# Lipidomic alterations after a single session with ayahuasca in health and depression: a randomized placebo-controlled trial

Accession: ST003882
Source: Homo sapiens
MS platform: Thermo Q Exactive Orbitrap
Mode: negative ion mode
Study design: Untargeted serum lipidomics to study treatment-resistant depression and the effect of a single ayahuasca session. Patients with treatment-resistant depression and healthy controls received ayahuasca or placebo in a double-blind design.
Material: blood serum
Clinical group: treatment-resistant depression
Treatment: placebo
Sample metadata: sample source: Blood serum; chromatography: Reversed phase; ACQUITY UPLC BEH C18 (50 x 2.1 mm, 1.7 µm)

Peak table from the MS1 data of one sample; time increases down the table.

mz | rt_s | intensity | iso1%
789.6125 | 490 | 1.8e5 | -
487.2095 | 490 | 1.8e5 | -
187.1340 | 490 | 1.4e5 | -
415.2330 | 490 | 1.3e5 | -
284.0299 | 490 | 1.2e5 | -
317.1967 | 490 | 1.2e5 | -
182.9884 | 490 | 1.1e5 | -
397.3315 | 490 | 1.1e5 | -
383.3164 | 490 | 8.6e4 | -
253.1446 | 490 | 8.2e4 | -
137.0274 | 491 | 4.6e5 | -
228.2049 | 491 | 2.7e5 | -
351.2207 | 491 | 2.0e5 | -
393.1709 | 491 | 1.5e5 | -
418.9135 | 491 | 1.5e5 | -
271.2281 | 491 | 1.4e5 | -
217.1081 | 491 | 1.4e5 | -
343.1759 | 491 | 1.2e5 | -
125.0431 | 491 | 1.2e5 | -
660.5531 | 491 | 2.2e5 | -
125.0971 | 491 | 2.0e5 | -
466.4334 | 491 | 1.7e5 | -
314.9806 | 491 | 1.3e5 | -
118.0411 | 491 | 1.0e5 | -
434.9323 | 492 | 1.5e5 | -
213.0152 | 492 | 1.3e5 | -
390.2955 | 492 | 1.2e5 | -
269.1762 | 492 | 1.1e5 | -
229.0448 | 492 | 1.0e5 | -
231.0873 | 493 | 1.6e5 | -
241.1808 | 493 | 1.3e5 | -
857.5186 | 493 | 3.8e5 | 39
259.1552 | 493 | 1.4e5 | -
375.2028 | 493 | 1.1e5 | -
282.2521 | 494 | 1.8e5 | -
243.1601 | 494 | 1.3e5 | -
403.1975 | 494 | 1.1e5 | -
517.3017 | 494 | 1.1e5 | -
141.0230 | 495 | 3.1e5 | -
336.9642 | 495 | 2.0e5 | -
366.2702 | 495 | 1.7e5 | -
363.2022 | 495 | 1.3e5 | -
173.0453 | 495 | 1.2e5 | -
449.0990 | 495 | 1.2e5 | -
149.0606 | 495 | 1.1e5 | -
285.2075 | 495 | 1.0e5 | -
196.9943 | 496 | 2.4e5 | -
525.3090 | 496 | 1.7e5 | -
183.0330 | 496 | 1.7e5 | -
333.1555 | 496 | 1.7e5 | -
529.2691 | 496 | 1.6e5 | -
641.2607 | 496 | 1.5e5 | -
855.5931 | 496 | 1.4e5 | -
155.0054 | 496 | 1.4e5 | -
131.0713 | 496 | 9.4e4 | -
833.5186 | 496 | 3.4e5 | -
217.0140 | 496 | 2.8e5 | -
466.3371 | 496 | 2.8e5 | -
763.5873 | 496 | 2.2e5 | -
291.0077 | 496 | 1.4e5 | -
172.1424 | 497 | 2.6e5 | -
157.0505 | 497 | 1.5e5 | -
586.3333 | 498 | 2.0e5 | -
257.1031 | 498 | 1.7e5 | -
301.0772 | 498 | 1.1e5 | -
242.2207 | 498 | 4.4e5 | -
243.1238 | 498 | 1.7e5 | -
535.4716 | 498 | 1.6e5 | -
775.6128 | 498 | 1.6e5 | -
134.8653 | 498 | 1.6e5 | -
317.1603 | 498 | 1.5e5 | -
224.0231 | 498 | 1.1e5 | -
168.0302 | 498 | 9.1e4 | -
509.3580 | 499 | 2.3e5 | -
373.1863 | 499 | 2.2e5 | -
495.3176 | 499 | 2.1e5 | -
336.9098 | 499 | 2.0e5 | -
113.0608 | 499 | 1.9e5 | -
301.1654 | 499 | 1.5e5 | -
257.2398 | 499 | 1.4e5 | -
239.1288 | 499 | 1.3e5 | -
294.1794 | 499 | 1.3e5 | -
408.8695 | 499 | 1.3e5 | -
126.9872 | 499 | 1.3e5 | -
465.0469 | 500 | 3.0e5 | -
681.5783 | 500 | 1.7e5 | -
389.1823 | 500 | 1.4e5 | -
633.4937 | 501 | 1.5e5 | -
216.0043 | 501 | 1.4e5 | -
276.9431 | 501 | 1.3e5 | -
199.1339 | 501 | 1.8e5 | -
441.0186 | 501 | 1.3e5 | -
284.0300 | 501 | 1.1e5 | -
443.2284 | 501 | 1.1e5 | -
173.0818 | 502 | 1.7e5 | -
140.9730 | 502 | 1.6e5 | -
141.0920 | 502 | 1.2e5 | -
413.2214 | 502 | 1.2e5 | -
216.9192 | 502 | 1.1e5 | -
407.2649 | 503 | 3.3e5 | -
473.2826 | 503 | 1.8e5 | -
127.0400 | 503 | 1.6e5 | -
293.8911 | 503 | 1.5e5 | -
495.4416 | 504 | 1.6e5 | -
215.1288 | 504 | 1.5e5 | -
485.2135 | 504 | 1.5e5 | -
532.2864 | 504 | 1.4e5 | -
466.2824 | 504 | 4.2e5 | -
216.9918 | 504 | 2.9e5 | -
202.0295 | 504 | 2.8e5 | -
509.3512 | 504 | 2.3e5 | -
663.5287 | 504 | 2.0e5 | -
595.2756 | 504 | 2.0e5 | -
203.0295 | 504 | 1.7e5 | -
778.5855 | 504 | 1.6e5 | -
302.9987 | 504 | 1.5e5 | -
137.0246 | 504 | 1.3e5 | -
303.1448 | 504 | 1.1e5 | -
465.4304 | 505 | 4.3e5 | -
775.6131 | 505 | 3.7e5 | -
465.0328 | 505 | 3.7e5 | -
414.8867 | 505 | 2.5e5 | -
731.4774 | 505 | 2.2e5 | -
717.4622 | 505 | 1.9e5 | -
331.1764 | 505 | 1.8e5 | -
593.5149 | 505 | 1.6e5 | -
448.9972 | 505 | 1.1e5 | -
127.9965 | 505 | 1.0e5 | -
311.2954 | 506 | 4.8e5 | -
401.2183 | 506 | 1.8e5 | -
323.2206 | 506 | 1.8e5 | -
425.3645 | 506 | 1.7e5 | -
412.8959 | 506 | 1.7e5 | -
571.3166 | 506 | 1.3e5 | -
506.2430 | 507 | 4.2e5 | -
537.4877 | 507 | 2.2e5 | -
245.9968 | 507 | 1.5e5 | -
371.2079 | 507 | 1.4e5 | -
566.2688 | 507 | 1.4e5 | -
141.0225 | 507 | 3.5e5 | -
660.5537 | 507 | 2.2e5 | -
621.2078 | 507 | 2.0e5 | -
229.1078 | 507 | 1.6e5 | -
592.3210 | 507 | 1.6e5 | -
327.1447 | 507 | 1.6e5 | -
487.2092 | 507 | 1.5e5 | -
127.0764 | 507 | 1.5e5 | -
493.4272 | 507 | 1.4e5 | -
687.5426 | 507 | 1.3e5 | -
287.0445 | 507 | 1.2e5 | -
200.1737 | 508 | 2.0e5 | -
415.2325 | 508 | 2.0e5 | -
466.4334 | 508 | 1.9e5 | -
529.2689 | 508 | 1.8e5 | -
543.3205 | 508 | 1.7e5 | -
186.1135 | 508 | 1.6e5 | -
475.2537 | 509 | 1.9e5 | -
411.3482 | 509 | 1.7e5 | -
217.1080 | 509 | 1.5e5 | -
194.9885 | 509 | 1.4e5 | -
507.2444 | 509 | 1.2e5 | -
137.0274 | 509 | 4.8e5 | -
156.9809 | 509 | 2.0e5 | -
681.5781 | 509 | 1.8e5 | -
671.2956 | 509 | 1.6e5 | -
267.2330 | 510 | 2.4e5 | -
283.1916 | 510 | 1.5e5 | -
465.5819 | 511 | 3.9e5 | -
466.3371 | 511 | 3.2e5 | -
345.1553 | 511 | 2.0e5 | -
431.2278 | 511 | 1.8e5 | -
408.2862 | 511 | 1.8e5 | -
495.4419 | 511 | 1.8e5 | -
127.9965 | 511 | 1.6e5 | -
234.1581 | 511 | 1.6e5 | -
141.0625 | 511 | 1.4e5 | -
313.2383 | 511 | 1.4e5 | -
276.9428 | 511 | 1.2e5 | -
173.0454 | 511 | 1.2e5 | -
327.1904 | 511 | 1.1e5 | -
141.0107 | 511 | 3.6e5 | -
199.0976 | 511 | 2.1e5 | -
418.9139 | 511 | 1.8e5 | -
621.2613 | 511 | 1.5e5 | -
224.9929 | 511 | 1.5e5 | -
171.0663 | 511 | 1.5e5 | -
393.2672 | 511 | 1.4e5 | -
390.9142 | 511 | 1.3e5 | -
253.2173 | 512 | 3.0e5 | -
118.9182 | 512 | 2.2e5 | -
641.2608 | 512 | 2.2e5 | -
355.0104 | 512 | 2.1e5 | -
377.0034 | 512 | 1.5e5 | -
343.1760 | 512 | 1.4e5 | -
389.1818 | 512 | 1.3e5 | -
141.0534 | 512 | 1.2e5 | -
300.0810 | 512 | 1.1e5 | -
225.1133 | 512 | 1.1e5 | -
132.9234 | 512 | 1.0e5 | -
840.5756 | 513 | 3.3e5 | -
